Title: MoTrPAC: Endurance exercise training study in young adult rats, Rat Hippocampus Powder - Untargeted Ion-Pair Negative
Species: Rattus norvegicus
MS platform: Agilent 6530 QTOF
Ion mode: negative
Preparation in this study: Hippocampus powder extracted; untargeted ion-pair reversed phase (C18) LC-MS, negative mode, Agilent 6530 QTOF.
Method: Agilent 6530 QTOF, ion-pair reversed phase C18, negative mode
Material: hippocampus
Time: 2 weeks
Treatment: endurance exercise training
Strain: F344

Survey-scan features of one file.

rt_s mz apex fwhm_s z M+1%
416 612.065 3.4e3 8 - -
416 1092.165 2.6e3 9 1 55
416 1188.194 2.0e3 7 - -
416 765.098 1.7e3 10 - -
416 621.148 1.5e3 6 - -
416 935.115 1.4e3 8 - -
416 324.088 1.4e3 15 - -
416 695.091 1.3e3 6 - -
416 1110.137 1.2e3 9 - -
416 1176.183 1.2e3 11 - -
416 338.065 1.1e3 10 - -
416 416.974 1.1e3 4 - -
417 552.043 4.0e3 9 - -
417 568.010 3.9e3 10 - -
417 1031.988 3.4e3 13 - -
417 1098.181 2.8e3 10 - -
417 1070.181 2.6e3 8 - -
417 875.092 2.0e3 7 - -
417 448.112 1.9e3 8 - -
417 316.098 1.7e3 10 - -
417 1075.112 1.6e3 10 - -
417 628.030 1.5e3 7 - -
417 803.054 1.4e3 11 - -
417 805.142 1.4e3 11 - -
417 585.982 1.3e3 4 - -
417 508.102 1.2e3 7 - -
417 756.103 1.1e3 14 - -
417 1135.121 1.1e3 9 1 86
417 650.018 9.7e2 10 - -
418 456.018 3.2e3 10 - -
418 110.986 2.9e3 9 - -
418 753.179 2.2e3 8 - -
418 634.047 2.1e3 12 - -
418 957.096 2.1e3 9 - -
418 629.117 1.8e3 9 - -
418 979.085 1.8e3 9 - -
418 1114.149 1.8e3 10 - -
418 813.975 1.7e3 8 - -
418 1059.176 1.4e3 14 1 61
418 244.960 1.2e3 14 - -
